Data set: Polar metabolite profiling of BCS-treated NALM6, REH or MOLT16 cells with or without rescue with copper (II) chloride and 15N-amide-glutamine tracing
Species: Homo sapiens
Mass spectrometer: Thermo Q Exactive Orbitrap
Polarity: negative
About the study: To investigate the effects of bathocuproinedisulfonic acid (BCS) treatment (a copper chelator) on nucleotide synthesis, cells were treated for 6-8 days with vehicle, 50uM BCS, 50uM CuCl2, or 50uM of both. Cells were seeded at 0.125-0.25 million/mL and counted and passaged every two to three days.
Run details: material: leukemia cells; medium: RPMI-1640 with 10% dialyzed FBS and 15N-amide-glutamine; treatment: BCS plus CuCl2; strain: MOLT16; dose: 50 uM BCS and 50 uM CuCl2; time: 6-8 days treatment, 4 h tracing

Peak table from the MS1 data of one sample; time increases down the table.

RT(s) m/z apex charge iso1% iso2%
577 409.009 3.5e5 - - -
577 327.034 3.4e5 - - -
577 231.052 3.1e5 - - -
577 390.999 2.8e5 - - -
577 389.053 2.7e5 - - -
577 344.048 2.6e5 - - -
577 332.063 2.6e5 - - -
577 460.079 2.5e5 - - -
577 333.028 2.3e5 - - -
577 407.045 2.2e5 - - -
577 260.993 2.2e5 - - -
577 256.237 2.0e5 - - -
577 450.091 1.6e5 - - -
577 515.116 1.5e5 - - -
578 507.081 1.4e5 - - -
578 152.061 1.8e6 - - -
578 229.977 1.4e6 1 10 -
578 102.057 1.2e6 - - -
578 392.053 1.1e6 - - -
578 175.042 7.2e5 - - -
578 394.052 7.2e5 1 23 -
578 489.070 6.0e5 1 18 -
578 168.045 5.9e5 - - -
578 147.045 5.0e5 - - -
578 208.047 4.7e5 - - -
578 191.012 4.3e5 - - -
578 381.982 4.0e5 - - -
578 249.062 3.4e5 - - -
578 528.125 2.7e5 - - -
578 523.076 2.3e5 - - -
578 471.027 2.1e5 - - -
578 360.095 1.9e5 - - -
578 233.032 1.6e5 - - -
578 259.978 1.5e5 - - -
578 469.085 1.5e5 - - -
578 438.090 1.5e5 - - -
578 361.101 1.4e5 - - -
578 315.082 1.4e5 - - -
579 568.130 2.9e5 - - -
579 505.146 1.5e5 - - -
580 182.011 2.0e6 - - -
580 104.036 1.9e6 - - -
580 550.119 1.1e6 - - -
580 319.079 6.7e5 - - -
580 287.041 5.1e5 - - -
580 78.959 4.9e5 - - -
580 358.092 4.3e5 - - -
580 143.109 3.4e5 - - -
580 329.113 3.3e5 - - -
580 118.016 3.0e5 - - -
580 251.042 2.8e5 - - -
580 276.073 2.8e5 - - -
580 86.025 2.7e5 - - -
580 574.035 2.7e5 - - -
580 259.047 2.2e5 - - -
580 428.058 1.7e5 - - -
580 408.079 1.6e5 - - -
580 351.040 1.6e5 - - -
580 383.065 1.6e5 - - -
580 123.010 1.5e5 - - -
580 290.053 1.5e5 - - -
580 481.085 1.5e5 - - -
581 244.060 2.3e6 - - -
581 74.025 7.3e5 - - -
581 168.029 7.3e5 - - -
581 408.060 4.9e5 1 26 -
581 185.988 3.7e5 - - -
581 98.025 3.2e5 - - -
581 535.028 3.1e5 - - -
581 122.987 2.7e5 - - -
581 81.046 2.4e5 - - -
581 108.044 2.1e5 - - -
581 405.029 1.9e5 - - -
581 580.066 1.7e5 - - -
583 160.027 4.2e5 - - -
583 172.027 3.1e5 - - -
583 353.009 2.7e5 - - -
583 233.156 2.5e5 - - -
583 125.026 2.3e5 - - -
583 384.051 1.8e5 - - -
583 290.991 1.8e5 - - -
583 187.026 1.5e5 - - -
584 309.019 2.3e6 1 17 4
584 396.999 2.3e6 1 15 5
584 169.993 9.8e5 - - -
584 405.068 3.6e5 - - -
584 505.066 3.3e5 - - -
584 262.077 2.8e5 - - -
584 426.058 2.5e5 - - -
584 168.014 2.4e5 - - -
584 273.026 2.1e5 - - -
584 316.068 1.9e5 - - -
584 343.092 1.9e5 - - -
584 121.042 1.7e5 - - -
584 306.008 1.7e5 - - -
584 230.068 1.5e5 - - -
584 183.031 1.4e5 - - -
584 291.037 1.4e5 - - -
586 573.032 9.5e5 - - -
586 134.049 4.1e5 - - -
586 589.027 4.0e5 - - -
586 278.999 3.5e5 - - -
586 396.971 3.4e5 - - -
586 122.026 2.1e5 - - -
586 201.053 2.0e5 - - -
586 137.026 1.8e5 - - -
586 245.063 1.7e5 - - -
586 217.017 1.5e5 - - -
587 261.073 2.4e6 - - -
587 323.063 2.3e6 - - -
587 427.055 9.0e5 - - -
587 361.023 6.4e5 1 16 -
587 130.053 4.6e5 - - -
587 350.074 3.3e5 - - -
587 262.018 3.1e5 - - -
587 185.970 2.6e5 - - -
587 426.071 2.1e5 - - -
587 278.003 1.7e5 - - -
587 140.037 1.7e5 - - -
587 201.042 1.7e5 - - -
587 231.063 1.6e5 - - -
587 154.053 1.5e5 - - -
587 320.053 1.4e5 - - -
588 366.068 9.1e5 - - -
589 88.041 7.4e5 - - -
589 76.970 7.1e5 - - -
589 216.052 2.7e5 - - -
589 136.042 2.5e5 - - -
589 308.063 2.4e5 - - -
589 360.027 2.2e5 - - -
589 133.029 1.8e5 - - -
590 300.050 4.2e5 - - -
590 137.042 1.7e6 - - -
590 174.965 9.9e5 - - -
590 112.990 8.1e5 - - -
590 118.053 6.7e5 - - -
590 294.084 6.3e5 - - -
590 381.049 5.8e5 - - -
590 335.063 5.5e5 - - -
590 319.049 4.3e5 - - -
590 686.122 3.4e5 1 31 16
590 123.058 2.8e5 - - -
590 116.985 2.5e5 - - -
590 136.035 2.3e5 - - -
590 160.063 1.9e5 - - -
590 497.080 1.8e5 - - -
590 171.141 1.7e5 - - -
590 258.985 1.7e5 - - -
590 248.042 1.7e5 - - -
590 352.089 1.7e5 - - -
590 189.005 1.7e5 - - -
591 330.045 3.0e5 - - -
591 242.177 3.9e5 - - -
591 154.013 2.8e5 - - -
591 197.058 2.5e5 - - -
591 154.004 2.2e5 - - -
591 226.084 1.9e5 - - -
591 331.049 1.8e5 - - -
591 286.051 1.6e5 - - -
591 163.075 1.5e5 - - -
591 394.064 1.5e5 - - -
593 225.053 1.8e5 - - -
593 89.025 1.6e6 - - -
593 124.000 1.3e6 - - -
593 339.960 4.3e5 - - -
593 185.113 2.9e5 - - -
593 197.982 2.8e5 - - -
593 558.066 2.2e5 - - -
593 198.987 2.0e5 - - -
593 199.992 2.0e5 - - -
593 363.057 1.7e5 - - -
594 525.038 6.5e5 1 21 -
594 374.085 4.6e5 - - -
594 88.988 9.9e5 - - -
594 327.048 8.3e5 1 15 -
594 114.021 5.8e5 - - -
594 151.053 2.9e5 - - -
594 150.045 2.5e5 - - -
594 91.022 2.4e5 - - -
594 175.007 1.8e5 - - -
594 453.016 1.5e5 - - -
594 154.998 1.5e5 - - -
596 251.025 1.4e6 2 20 -
596 126.021 5.0e5 - - -
596 247.094 4.2e5 - - -
596 675.070 3.4e5 1 27 -
596 193.063 3.3e5 - - -
596 153.032 2.7e5 - - -
596 181.063 2.7e5 - - -
596 115.042 2.3e5 - - -
596 179.048 2.2e5 - - -
596 81.046 2.2e5 - - -
596 717.065 2.0e5 - - -
596 108.005 1.9e5 - - -
596 308.070 1.9e5 - - -
596 348.075 1.8e5 - - -
596 248.091 1.7e5 - - -
596 115.078 1.7e5 - - -
596 276.045 1.7e5 - - -
596 333.028 1.6e5 - - -
